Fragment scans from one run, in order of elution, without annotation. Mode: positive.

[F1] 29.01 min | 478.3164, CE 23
89.011/99
125.152/87
212.956/90
217.808/100
247.237/91
291.313/98
338.769/93

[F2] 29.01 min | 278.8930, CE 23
50.897/92
133.918/100
145.075/97

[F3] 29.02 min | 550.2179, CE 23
62.092/87
95.942/84
241.132/100
275.034/88
392.246/75
417.768/83

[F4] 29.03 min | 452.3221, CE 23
240.291/100
263.908/87
420.821/90

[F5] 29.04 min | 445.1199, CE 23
102.978/77
131.999/89
163.186/80
228.972/100
244.864/87
281.723/82
312.265/84
334.921/82
390.651/92
436.465/88

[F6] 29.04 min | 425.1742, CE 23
142.948/24
202.089/52
228.967/53
425.175/100

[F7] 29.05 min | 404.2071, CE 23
55.024/53
89.988/59
144.044/63
151.869/55
202.089/100
286.153/71
346.991/62

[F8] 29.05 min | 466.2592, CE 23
52.866/13
53.604/13
79.907/13
86.186/14
96.362/17
101.404/13
145.027/14
192.396/14
202.077/100
206.555/14

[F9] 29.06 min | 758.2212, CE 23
202.078/36
221.085/18
239.096/20
281.051/33
299.062/100
355.070/43
359.029/43
415.036/44
429.089/73
503.107/62

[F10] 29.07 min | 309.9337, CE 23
58.064/21
72.909/19
164.816/20
191.791/22
202.078/100

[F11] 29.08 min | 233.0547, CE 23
61.973/16
63.070/14
67.016/15
106.047/15
202.078/68
233.054/100

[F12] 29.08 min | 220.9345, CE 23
73.993/19
90.977/100
91.916/19
202.078/89

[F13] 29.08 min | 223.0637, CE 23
50.133/16
61.673/14
122.592/16
202.078/100
223.064/63

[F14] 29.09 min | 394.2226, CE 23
56.984/21
60.924/21
71.876/20
88.978/30
112.036/28
202.078/100
265.804/24
265.822/24
331.265/21
368.687/22

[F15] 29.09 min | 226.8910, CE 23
59.938/19
202.078/100
203.085/30
221.084/19

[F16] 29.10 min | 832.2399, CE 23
202.089/11
221.085/11
239.096/12
281.051/11
299.062/28
355.069/100
359.029/9
415.038/9
429.089/11
503.110/8

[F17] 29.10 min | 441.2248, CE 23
61.930/5
71.016/5
72.037/5
81.968/6
100.082/5
104.060/5
114.965/5
202.089/10
228.971/7
441.224/100

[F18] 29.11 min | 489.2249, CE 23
60.922/5
80.049/6
88.979/6
128.131/6
228.966/9
274.038/5
416.202/6
489.224/100

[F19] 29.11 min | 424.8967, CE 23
100.968/20
103.041/19
203.086/100
228.968/61
237.982/20
249.990/18

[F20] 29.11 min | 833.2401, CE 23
100.004/61
186.908/61
202.089/100
299.061/76
306.993/53
356.071/60
372.272/73
436.238/71
540.072/58

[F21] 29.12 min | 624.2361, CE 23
116.093/60
228.961/100
256.249/57
356.682/62
550.361/60

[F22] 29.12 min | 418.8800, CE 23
115.865/88
127.834/86
129.960/91
193.244/89
195.243/88
356.305/92
391.412/100

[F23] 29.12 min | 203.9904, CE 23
60.071/10
85.017/11
133.046/13
164.903/9
203.991/100

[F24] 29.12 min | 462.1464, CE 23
58.201/82
90.344/83
97.255/88
115.846/84
119.210/78
127.798/81
128.808/81
199.323/83
240.547/85
379.907/100

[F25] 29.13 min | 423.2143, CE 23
65.919/9
88.978/9
155.178/9
173.800/8
186.995/7
275.715/7
283.207/8
314.218/9
377.384/8
423.214/100

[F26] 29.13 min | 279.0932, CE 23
94.086/8
182.858/8
228.960/16
279.093/100

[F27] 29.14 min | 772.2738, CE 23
91.060/18
113.045/20
156.190/20
228.963/100
291.866/19
302.774/22
389.329/21
391.980/21
738.732/25

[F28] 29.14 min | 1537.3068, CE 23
159.168/100
173.985/89
175.157/84
276.984/94
281.228/96
1349.629/96

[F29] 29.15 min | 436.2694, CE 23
104.952/46
136.837/53
202.089/100
404.877/52

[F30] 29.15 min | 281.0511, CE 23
62.995/58
79.045/45
79.101/47
137.141/65
182.776/52
262.973/51
281.051/100

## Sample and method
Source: Homo sapiens
Mass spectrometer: Thermo Orbitrap Exploris 240
Treatment: mock infection
Strain: HFF-hTERT fibroblasts
Time: 72 hours post infection
Material: cultured fibroblast cells
Sample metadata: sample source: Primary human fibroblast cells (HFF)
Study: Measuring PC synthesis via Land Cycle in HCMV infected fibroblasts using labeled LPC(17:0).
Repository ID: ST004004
